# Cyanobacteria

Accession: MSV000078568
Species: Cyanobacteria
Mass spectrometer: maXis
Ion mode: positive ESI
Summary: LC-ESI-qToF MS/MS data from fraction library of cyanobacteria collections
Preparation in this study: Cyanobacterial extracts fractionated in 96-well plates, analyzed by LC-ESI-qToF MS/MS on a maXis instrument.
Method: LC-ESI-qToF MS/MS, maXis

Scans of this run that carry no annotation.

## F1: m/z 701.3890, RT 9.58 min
Peak	m/z	rel. int.
1	91.023	7
2	159.043	56
3	227.067	100
4	228.065	9
5	244.071	7
6	349.316	9
7	363.113	28
8	364.121	14
9	406.259	8
10	431.133	90
11	431.194	10
12	432.141	8
13	433.134	7
14	499.152	34
15	500.154	10
16	556.793	7
17	567.176	30
18	633.832	7
19	634.840	8
20	635.199	15
21	641.761	11
22	653.795	9
23	685.795	16
24	687.766	7
25	696.991	10
26	699.001	8
27	699.326	10
28	699.366	15

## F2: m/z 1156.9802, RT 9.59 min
Peak	m/z	rel. int.
1	159.043	7
2	227.069	19
3	291.260	4
4	295.109	5
5	369.151	5
6	389.062	6
7	431.133	9
8	455.308	5
9	465.483	6
10	473.143	4
11	489.534	5
12	494.816	100
13	494.884	8
14	495.823	31
15	495.902	5
16	496.824	6
17	499.149	9
18	533.603	5
19	649.828	4
20	685.784	14
21	720.235	5
22	800.269	6
23	828.803	6
24	948.205	5
25	1027.768	5
26	1035.749	6
27	1128.428	5
28	1155.393	6

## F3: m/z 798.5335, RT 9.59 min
Peak	m/z	rel. int.
1	97.075	8
2	133.144	15
3	136.181	100
4	137.181	14
5	138.163	8
6	157.068	9
7	220.166	8
8	227.066	28
9	241.228	9
10	294.347	9
11	302.363	9
12	332.246	9
13	343.399	8
14	424.431	8
15	431.133	18
16	463.509	9
17	499.155	13
18	525.102	9
19	557.827	9
20	593.107	11
21	643.926	9
22	664.272	8
23	664.878	10
24	685.786	29
25	686.790	25
26	729.164	9
27	795.197	10
28	795.823	8

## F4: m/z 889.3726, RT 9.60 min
Peak	m/z	rel. int.
1	127.900	9
2	159.045	11
3	177.063	11
4	219.216	10
5	227.068	100
6	227.247	8
7	228.067	9
8	228.262	8
9	231.186	11
10	231.216	8
11	363.112	15
12	378.454	10
13	390.044	8
14	431.137	10
15	516.527	9
16	535.559	8
17	567.181	8
18	593.582	8
19	607.585	11
20	613.626	9
21	649.840	8
22	685.789	12
23	704.803	10
24	720.219	8
25	748.792	8
26	826.960	9
27	885.994	18
28	887.000	15

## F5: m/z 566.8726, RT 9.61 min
Peak	m/z	rel. int.
1	135.123	4
2	159.043	17
3	160.061	4
4	227.068	100
5	228.074	9
6	295.089	24
7	296.102	4
8	311.360	3
9	337.375	4
10	351.974	3
11	361.385	4
12	363.112	78
13	364.121	7
14	365.111	7
15	431.134	45
16	432.139	10
17	441.535	3
18	478.773	5
19	499.147	7
20	502.764	4
21	530.549	3
22	559.107	3
23	561.368	5
24	563.741	4
25	564.174	5
26	564.779	9
27	564.900	4
28	564.940	4

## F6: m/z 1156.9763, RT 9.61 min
Peak	m/z	rel. int.
1	159.051	5
2	227.066	13
3	271.113	4
4	339.151	4
5	363.108	7
6	364.108	4
7	387.998	4
8	431.126	6
9	489.745	4
10	491.280	4
11	494.818	100
12	495.587	4
13	495.822	35
14	496.820	14
15	499.146	10
16	499.186	6
17	500.376	4
18	567.067	4
19	646.100	5
20	649.845	5
21	685.790	9
22	762.891	4
23	771.245	5
24	821.202	4
25	860.578	4
26	1043.303	4
27	1131.177	4
28	1155.390	5

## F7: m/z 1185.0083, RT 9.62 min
Peak	m/z	rel. int.
1	161.093	8
2	185.224	9
3	227.068	15
4	337.123	7
5	363.107	17
6	499.169	11
7	521.742	10
8	522.761	13
9	522.863	100
10	523.870	27
11	524.874	14
12	525.095	9
13	567.189	9
14	593.146	9
15	678.151	8
16	685.543	8
17	685.780	15
18	686.788	11
19	686.831	12
20	854.777	10
21	944.884	8
22	987.244	8
23	1051.085	8
24	1071.196	9
25	1122.857	8
26	1138.320	9
27	1166.855	8
28	1182.782	9

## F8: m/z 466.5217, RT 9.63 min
Peak	m/z	rel. int.
1	159.044	100
2	161.052	44
3	208.062	57
4	227.067	95
5	228.066	47
6	229.059	36
7	244.070	46
8	314.843	40
9	352.979	41
10	363.111	37
11	365.868	44
12	387.362	39
13	398.411	45
14	399.393	38
15	401.214	44
16	414.368	48
17	427.224	40
18	429.482	41
19	431.144	34
20	445.236	41
21	449.054	39
22	450.718	40
23	464.537	40
24	464.743	58
25	464.778	55
26	465.014	43

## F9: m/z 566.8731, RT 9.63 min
Peak	m/z	rel. int.
1	91.021	12
2	159.045	57
3	185.984	8
4	227.066	100
5	228.198	7
6	259.155	11
7	293.108	12
8	295.086	28
9	307.319	9
10	319.196	9
11	363.109	76
12	364.116	18
13	429.209	9
14	431.130	32
15	432.139	9
16	433.137	8
17	449.413	8
18	465.778	9
19	489.247	10
20	499.151	7
21	502.747	8
22	520.826	9
23	520.871	10
24	530.794	8
25	535.683	7
26	563.766	7
27	564.769	9
28	564.897	16

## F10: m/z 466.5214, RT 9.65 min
Peak	m/z	rel. int.
1	159.040	42
2	227.062	100
3	253.251	30
4	263.010	22
5	272.841	32
6	279.328	22
7	294.354	26
8	307.379	22
9	344.119	24
10	363.104	32
11	399.391	27
12	431.128	19
13	451.045	24
14	451.996	33
15	462.288	23
16	464.429	22
17	464.487	25

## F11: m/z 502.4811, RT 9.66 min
Peak	m/z	rel. int.
1	91.026	16
2	159.036	14
3	184.980	28
4	185.985	14
5	217.149	17
6	225.255	28
7	227.066	100
8	229.064	19
9	252.988	14
10	297.097	14
11	321.034	27
12	363.121	14
13	364.113	25
14	389.042	16
15	390.052	15
16	433.125	13
17	435.370	12
18	437.374	16
19	483.737	15
20	484.526	13
21	495.658	18
22	499.548	16
23	499.704	14
24	500.783	20

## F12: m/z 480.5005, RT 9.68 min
Peak	m/z	rel. int.
1	144.172	14
2	193.131	12
3	208.996	14
4	227.004	14
5	228.289	42
6	256.323	100
7	297.360	17
8	441.401	39
9	442.405	16
10	461.532	12

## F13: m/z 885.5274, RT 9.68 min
Peak	m/z	rel. int.
1	159.008	45
2	161.052	28
3	224.172	24
4	227.003	48
5	229.119	28
6	242.997	24
7	295.000	31
8	299.995	28
9	365.022	25
10	421.024	30
11	438.257	26
12	439.279	28
13	467.653	28
14	549.389	45
15	567.041	29
16	575.400	100
17	584.045	28
18	636.061	28
19	649.658	26
20	650.667	24
21	660.663	25
22	720.032	48
23	721.053	28
24	825.734	72
25	825.794	30
26	827.737	37
27	872.520	27
28	883.048	40

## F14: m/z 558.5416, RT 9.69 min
Peak	m/z	rel. int.
1	149.131	44
2	159.005	39
3	220.165	46
4	227.001	100
5	245.215	42
6	281.162	45
7	287.023	44
8	289.972	51
9	311.361	35
10	352.975	47
11	378.946	37
12	405.886	35
13	420.984	34
14	490.431	34
15	519.898	44
16	540.695	38
17	555.466	32
18	555.608	48
19	555.706	35
20	555.969	43
21	556.481	40
22	556.674	66
23	556.969	37

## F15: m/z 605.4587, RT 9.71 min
Peak	m/z	rel. int.
1	139.151	21
2	215.086	23
3	226.947	42
4	231.925	20
5	242.937	28
6	270.916	26
7	276.206	25
8	282.311	23
9	302.980	29
10	326.065	24
11	327.238	24
12	352.904	20
13	362.936	20
14	364.960	23
15	386.978	22
16	407.421	31
17	469.930	25
18	490.531	22
19	506.547	27
20	509.548	26
21	536.968	20
22	537.965	20
23	538.981	23
24	561.545	23
25	566.901	21
26	569.375	24
27	603.403	100
28	603.553	23

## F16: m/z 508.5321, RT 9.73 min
Peak	m/z	rel. int.
1	107.990	32
2	136.042	33
3	159.009	35
4	167.054	50
5	227.007	66
6	228.156	35
7	254.204	45
8	257.925	34
9	273.883	34
10	307.255	38
11	395.827	39
12	441.242	34
13	441.404	67
14	441.480	36
15	442.983	35
16	444.421	42
17	459.409	34
18	504.738	48
19	506.651	100
20	506.734	36

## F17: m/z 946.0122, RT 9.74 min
Peak	m/z	rel. int.
1	136.093	31
2	159.000	40
3	194.161	23
4	227.007	64
5	285.208	24
6	421.011	24
7	431.021	45
8	432.029	26
9	435.013	25
10	449.016	24
11	463.549	25
12	467.384	24
13	467.654	100
14	468.657	43
15	468.995	27
16	481.658	27
17	494.384	25
18	530.674	32
19	543.378	25
20	655.730	26
21	677.049	41
22	677.287	24
23	681.106	25
24	685.607	26
25	701.441	31
26	703.042	26
27	722.059	29
28	917.767	25

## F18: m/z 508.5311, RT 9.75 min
Peak	m/z	rel. int.
1	133.055	40
2	217.028	29
3	220.233	31
4	227.033	47
5	227.062	35
6	243.042	33
7	363.098	29
8	363.198	35
9	364.098	31
10	371.346	57
11	392.117	37
12	404.081	31
13	439.358	57
14	441.523	98
15	442.523	37
16	444.193	35
17	445.217	44
18	445.385	30
19	452.721	40
20	463.163	37
21	474.539	40
22	503.129	32
23	505.559	34
24	505.704	35
25	505.761	100
26	506.538	45
27	506.780	49
28	506.808	77

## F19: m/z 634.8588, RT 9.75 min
Peak	m/z	rel. int.
1	147.079	9
2	159.043	57
3	227.064	96
4	227.097	9
5	228.067	25
6	235.247	18
7	263.295	18
8	303.082	8
9	319.378	10
10	321.399	10
11	362.277	9
12	363.106	70
13	364.113	10
14	431.126	100
15	483.239	10
16	499.137	32
17	499.168	10
18	502.768	8
19	509.657	9
20	511.839	9
21	533.746	8
22	537.843	8
23	598.701	9
24	631.750	15
25	631.803	24
26	632.802	13
27	632.823	15
28	632.937	8

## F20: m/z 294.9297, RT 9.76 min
Peak	m/z	rel. int.
1	91.020	14
2	159.042	100
3	161.045	11
4	177.079	9
5	226.781	11
6	227.063	20
7	293.279	11
8	293.348	5

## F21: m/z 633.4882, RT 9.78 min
Peak	m/z	rel. int.
1	159.043	52
2	184.985	8
3	187.209	8
4	210.264	8
5	227.067	95
6	228.068	8
7	295.082	17
8	305.366	8
9	319.382	8
10	347.419	9
11	359.380	8
12	363.106	100
13	364.112	18
14	391.482	8
15	426.087	8
16	431.131	85
17	432.137	31
18	484.124	8
19	497.132	8
20	499.154	27
21	500.157	8
22	537.571	8
23	567.176	13
24	616.812	12
25	630.779	9
26	630.829	8
27	631.806	35
28	631.922	8

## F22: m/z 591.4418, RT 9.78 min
Peak	m/z	rel. int.
1	121.091	75
2	184.983	64
3	217.033	48
4	219.029	56
5	244.070	48
6	253.998	47
7	349.299	65
8	355.251	52
9	359.398	48
10	363.104	48
11	385.388	62
12	421.194	61
13	431.128	53
14	456.452	45
15	457.071	52
16	495.824	52
17	498.678	74
18	510.831	47
19	521.669	51
20	546.926	62
21	549.546	45
22	555.170	45
23	555.602	49
24	561.644	52
25	587.710	45
26	589.711	100
27	589.771	82
28	589.843	84

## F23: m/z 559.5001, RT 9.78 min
Peak	m/z	rel. int.
1	219.170	71
2	227.063	57
3	303.171	65
4	305.022	64
5	353.067	74
6	355.079	97
7	359.131	71
8	359.353	69
9	363.122	69
10	440.115	100
11	495.456	71
12	556.611	72
13	557.152	86
14	557.688	59
15	557.772	76
16	557.828	71

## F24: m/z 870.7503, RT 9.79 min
Peak	m/z	rel. int.
1	159.043	15
2	227.064	100
3	243.215	8
4	253.997	9
5	285.266	16
6	295.085	9
7	352.387	10
8	361.360	8
9	363.107	25
10	364.120	8
11	391.372	8
12	421.023	10
13	431.130	19
14	499.155	16
15	522.856	9
16	567.174	23
17	569.650	9
18	595.557	14
19	597.387	10
20	601.487	8
21	629.435	10
22	667.149	8
23	703.218	16
24	704.893	9
25	725.787	9
26	812.197	9
27	867.998	8
28	869.004	10

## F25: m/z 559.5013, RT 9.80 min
Peak	m/z	rel. int.
1	159.047	76
2	217.032	100
3	227.068	58
4	231.052	73
5	247.247	67
6	257.238	71
7	270.015	98
8	273.316	89
9	295.090	95
10	296.094	76
11	340.196	71
12	341.088	82
13	353.063	53
14	355.076	96
15	363.120	98
16	465.464	75
17	480.753	45
18	491.257	65
19	557.548	89
20	557.710	80

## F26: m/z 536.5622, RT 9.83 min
Peak	m/z	rel. int.
1	159.010	45
2	160.011	63
3	181.094	43
4	227.007	60
5	269.063	36
6	282.342	45
7	294.208	35
8	391.973	38
9	441.438	48
10	465.306	43
11	467.838	34
12	469.049	45
13	471.920	46
14	493.677	57
15	521.677	45
16	522.705	46
17	532.812	35
18	533.592	45
19	533.714	43
20	533.966	100
21	534.467	45
22	534.606	25
23	534.702	39

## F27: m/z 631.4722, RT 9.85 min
Peak	m/z	rel. int.
1	105.898	10
2	135.141	10
3	158.994	52
4	222.196	9
5	226.991	100
6	227.022	13
7	235.172	14
8	263.206	30
9	294.996	13
10	313.333	11
11	314.338	12
12	319.283	62
13	320.290	20
14	321.287	13
15	362.990	86
16	364.000	9
17	375.321	10
18	376.325	9
19	430.849	11
20	430.995	47
21	498.991	12
22	530.611	11
23	545.517	14
24	566.991	20
25	576.616	10
26	584.645	9
27	628.617	11
28	629.592	12

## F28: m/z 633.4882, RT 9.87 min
Peak	m/z	rel. int.
1	90.996	5
2	138.051	3
3	158.992	18
4	226.993	53
5	237.205	3
6	263.208	14
7	264.208	4
8	279.295	3
9	294.994	3
10	313.329	4
11	319.282	16
12	320.278	10
13	320.328	3
14	321.290	6
15	322.300	4
16	362.993	35
17	375.320	5
18	376.327	3
19	430.990	26
20	431.989	3
21	498.990	4
22	533.299	3
23	559.657	3
24	569.476	3
25	616.628	3
26	631.470	3
27	631.604	100
28	631.760	4

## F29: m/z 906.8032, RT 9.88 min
Peak	m/z	rel. int.
1	158.994	11
2	226.993	100
3	242.197	6
4	262.238	6
5	283.311	5
6	294.993	9
7	357.243	6
8	362.995	23
9	365.805	7
10	368.861	7
11	430.992	14
12	444.523	6
13	465.433	6
14	489.294	6
15	498.994	8
16	503.356	6
17	566.985	13
18	567.990	6
19	634.987	31
20	635.987	13
21	637.547	7
22	659.445	7
23	702.990	9
24	770.979	15
25	838.984	7
26	903.318	6
27	903.724	7
28	903.847	6

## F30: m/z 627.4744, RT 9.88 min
Peak	m/z	rel. int.
1	148.138	26
2	158.992	29
3	208.983	24
4	219.179	25
5	226.989	38
6	277.233	23
7	284.962	22
8	311.347	24
9	319.238	24
10	319.283	88
11	320.291	22
12	341.416	45
13	347.277	28
14	347.329	22
15	349.260	100
16	350.262	31
17	357.082	29
18	359.286	29
19	362.993	25
20	420.956	37
21	449.274	24
22	513.540	25
23	581.394	25
24	592.471	24
25	624.748	48
26	625.608	52
27	625.744	39
28	625.776	24
